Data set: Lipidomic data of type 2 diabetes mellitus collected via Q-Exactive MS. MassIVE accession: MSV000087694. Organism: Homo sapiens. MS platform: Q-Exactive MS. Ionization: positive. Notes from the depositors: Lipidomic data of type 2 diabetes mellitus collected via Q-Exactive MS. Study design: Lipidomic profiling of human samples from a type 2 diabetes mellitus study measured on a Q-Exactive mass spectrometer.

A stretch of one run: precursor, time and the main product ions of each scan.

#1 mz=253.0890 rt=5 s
dominant	59.0612 108.9268 116.9682 195.0361
intermediate	132.9628 168.9837
minor	126.9372 150.9555

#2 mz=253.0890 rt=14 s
dominant	59.0612 108.9268 116.9682 195.0360
intermediate	132.9629 168.9841
minor	126.9371

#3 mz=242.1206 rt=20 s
dominant	106.0654 242.1202
intermediate	98.9756
minor	98.9692 116.8573 116.9861 147.8944 196.0784 198.0951 214.9882

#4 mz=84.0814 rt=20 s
dominant	53.0030 55.0550 84.0813
intermediate	51.9605 53.9983 56.0584 67.9425 67.9899 71.0183

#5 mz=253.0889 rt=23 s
dominant	59.0612 108.9269 116.9682 195.0360
intermediate	126.9369 132.9630 168.9836

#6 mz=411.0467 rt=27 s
dominant	59.0612 92.0212 217.0178
intermediate	213.7517
minor	118.8655 357.8008

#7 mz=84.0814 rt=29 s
dominant	53.0031 55.0550 84.0814
intermediate	53.9982 54.0108 67.9898

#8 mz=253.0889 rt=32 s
dominant	59.0612 108.9268 116.9682 195.0359
intermediate	126.9372 132.9629 150.9562 168.9839
minor	92.0185 92.0244

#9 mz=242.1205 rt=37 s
dominant	106.0653 242.1202
intermediate	98.9756 116.9860
minor	64.0759 71.9522 196.0786 234.2538

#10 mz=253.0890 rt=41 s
dominant	59.0612 108.9268 116.9682 195.0360
intermediate	132.9632 168.9839
minor	126.9373

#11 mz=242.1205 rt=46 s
dominant	106.0655 242.1202
intermediate	92.0196 98.9753
minor	116.9861 158.0120 196.0796 214.0892 216.2399 216.8293

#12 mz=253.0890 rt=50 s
dominant	59.0612 108.9267 116.9681 195.0360
intermediate	132.9632 168.9839
minor	126.9370

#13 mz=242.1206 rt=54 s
dominant	106.0654 242.1201
intermediate	98.9758
minor	56.9656 58.0659 92.0233 100.1063 116.9860 117.0226 196.0788

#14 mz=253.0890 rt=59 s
dominant	59.0612 108.9268 116.9682 195.0360
intermediate	126.9369 132.9628 168.9839
minor	150.9555 193.0032

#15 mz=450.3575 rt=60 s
dominant	59.0611 60.0815 149.0231
intermediate	71.0862 81.1167 85.9646 92.0217 96.9827 351.0168

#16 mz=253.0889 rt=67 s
dominant	59.0612 108.9268 116.9682 195.0360
intermediate	126.9369 132.9628 168.9839
minor	150.9558

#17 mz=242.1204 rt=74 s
dominant	106.0654 242.1202
intermediate	98.9757
minor	116.9862 158.0117 214.0888

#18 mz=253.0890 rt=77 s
dominant	59.0612 108.9269 116.9682 195.0359
intermediate	132.9631 168.9841
minor	126.9370 150.9558

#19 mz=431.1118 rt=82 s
dominant	116.9682 195.0361 237.0828
intermediate	90.9771
minor	85.0655 134.9787 209.0206 291.3009 312.8200

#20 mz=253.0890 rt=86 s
dominant	59.0612 108.9268 116.9682 168.9839 195.0361
intermediate	132.9629
minor	81.0704 126.9371 150.9552 193.0032

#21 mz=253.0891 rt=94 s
dominant	59.0612 116.9681 195.0360
intermediate	104.1073 108.9268 132.9626 150.9557 168.9835
minor	58.0659 110.0715

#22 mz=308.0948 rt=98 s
dominant	116.9681 195.0360
intermediate	114.0664
minor	58.0659 134.9786 196.0387 198.0315

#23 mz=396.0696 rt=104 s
dominant	136.0481 283.0105
minor	58.0659 193.0087 284.0125

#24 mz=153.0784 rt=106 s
dominant	138.0548
intermediate	107.0732
minor	111.0918 122.0601 136.0393 139.0582

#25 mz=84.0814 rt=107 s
dominant	53.0030 55.0550 84.0812
intermediate	54.0107 56.0582 67.9899
minor	53.9982 55.0187 78.0094

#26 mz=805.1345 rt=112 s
dominant	192.0630 222.0191 406.0640 422.0591
intermediate	253.9929 368.0470 388.0537 407.0670
minor	89.0602 175.0601

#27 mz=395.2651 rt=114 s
dominant	318.1809 350.2070
intermediate	57.0696 351.2105 395.2661
minor	58.0647 140.1432 234.1235 275.1753 319.1844

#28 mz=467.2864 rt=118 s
dominant	57.0707 282.1445 366.2018 450.2592
intermediate	89.0601 250.1183 367.2032 374.2437 451.2636
minor	181.0606

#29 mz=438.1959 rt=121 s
dominant	377.2619 378.2647
intermediate	57.0707 303.1890 376.2591 438.1952
minor	209.1282 293.2098 294.1870 302.1859

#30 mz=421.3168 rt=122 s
dominant	376.2589
intermediate	292.2015 293.1852 302.1860 377.2621 421.3167
minor	57.0707 209.1283

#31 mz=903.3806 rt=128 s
dominant	487.1622 488.1653 489.1772
intermediate	283.0105 437.1931 438.1978 490.1807
minor	89.0602 219.0392 457.1515

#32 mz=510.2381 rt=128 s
dominant	175.0153 331.1302 387.1929 433.1539 465.1799 510.2381
intermediate	83.0497 117.0101 377.0906 409.1172

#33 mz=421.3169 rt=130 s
dominant	376.2589 421.3166
intermediate	302.1855 377.2621
minor	57.0706 209.1286 292.2017 293.1853

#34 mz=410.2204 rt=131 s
dominant	217.0178 410.2203
intermediate	57.0707 326.1625 336.1469
minor	59.0499 242.1051 243.0887 252.0895 327.1438

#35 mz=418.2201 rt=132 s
dominant	119.0857 120.0890
intermediate	121.0923
minor	91.0547 107.0860 135.0806

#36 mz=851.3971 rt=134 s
dominant	437.1928
intermediate	59.0499 89.0602 438.1961
minor	101.0965 103.0757 133.0858 159.1376 303.1202

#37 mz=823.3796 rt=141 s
dominant	89.0602 409.1744 437.1931
intermediate	59.0499 438.1953
minor	73.0291 101.0965 133.0860 159.1378 303.1204

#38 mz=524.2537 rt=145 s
dominant	331.1303 395.1016 451.1642
intermediate	83.0497 117.0101 165.0310 175.0153 377.0912 387.1931 433.1536

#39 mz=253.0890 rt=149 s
dominant	59.0612 108.9268 116.9682 195.0362
intermediate	132.9630 168.9840 197.1176 210.1204
minor	126.9372 193.0028

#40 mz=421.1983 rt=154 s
dominant	376.2589 421.2003
intermediate	85.0290 140.0260 349.0955 405.1585
minor	57.0707 175.0164 293.0351 302.1889

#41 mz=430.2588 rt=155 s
dominant	133.0648 251.1275
intermediate	59.0611 116.9679 195.0362 237.0829
minor	60.0815 92.0195 119.0856 134.0681

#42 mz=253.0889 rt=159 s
dominant	59.0612 108.9269 116.9681 195.0360
intermediate	132.9629 168.9837
minor	95.0862 126.9373 235.1327

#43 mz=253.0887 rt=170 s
dominant	59.0612 108.9267 116.9681 195.0359
intermediate	132.9630 168.9842
minor	95.0857 126.9369

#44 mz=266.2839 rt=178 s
dominant	98.9846 266.2838
intermediate	149.0232 150.0268
minor	69.0706 92.0211 95.0857 155.0466 223.1326 224.1354

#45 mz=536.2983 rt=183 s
dominant	102.0553
intermediate	59.0499 337.2726
minor	58.0659 67.0549 89.0603 92.0205 95.0857 198.1128 299.0602

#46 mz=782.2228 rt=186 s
dominant	334.0992 366.0713 782.2219
intermediate	293.0727 303.0813 304.0878 318.0679 320.0835 333.0909 367.0748

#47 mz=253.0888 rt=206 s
dominant	59.0612 108.9267 116.9681 195.0360
intermediate	126.9370 132.9628 168.9838

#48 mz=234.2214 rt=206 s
dominant	234.2212
intermediate	121.0886 156.9991 193.0199 220.1241
minor	108.9270 130.9835 132.9628 149.0601 175.0108

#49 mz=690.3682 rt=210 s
dominant	184.0732 496.3398
intermediate	86.0970 124.9999
minor	60.0815 497.3402

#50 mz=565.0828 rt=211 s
dominant	116.9681 195.0359 371.0540
intermediate	89.0601 133.0857 268.9499 329.0076
minor	118.9837 310.9964 372.0562

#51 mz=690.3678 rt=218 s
dominant	184.0731 496.3394
intermediate	86.0969 124.9998
minor	60.0816 497.3427

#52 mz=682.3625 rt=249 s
dominant	337.0229 393.0862 525.1808 581.2424 637.3047 682.3624
intermediate	57.0706 83.0498 147.1166 638.3105

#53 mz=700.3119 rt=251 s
dominant	659.2866
intermediate	583.2477 639.3109 660.2896
minor	83.0498 147.1166 338.0263 527.1852 582.2465 640.3183

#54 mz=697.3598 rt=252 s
dominant	59.0612 60.0816 83.0497 147.1166 337.0231 393.0858 525.1799 581.2423 637.3047
intermediate	638.3082

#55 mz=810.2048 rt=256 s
dominant	557.1635 616.1759
intermediate	498.1504 617.1779
minor	184.0733 558.1630 810.2008

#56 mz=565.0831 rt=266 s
dominant	116.9681 195.0359 371.0539
intermediate	89.0602 268.9493 329.0075
minor	133.0858 196.0396 310.9951 372.0571

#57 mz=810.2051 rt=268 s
dominant	557.1629 616.1760
intermediate	184.0736 498.1500 558.1674 617.1791 810.2068
minor	615.1716 616.2789

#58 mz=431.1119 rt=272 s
dominant	116.9681 195.0359 237.0826
intermediate	134.9785
minor	60.0814 81.0704 95.0861 109.1016 413.3432

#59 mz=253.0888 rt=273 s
dominant	59.0612 108.9268 116.9681 195.0360
intermediate	92.0220 132.9628 150.9557 168.9837
minor	126.9371 193.0024

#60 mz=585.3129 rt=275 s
dominant	116.9682 195.0360
intermediate	102.0554
minor	73.0291 152.9889 196.0398
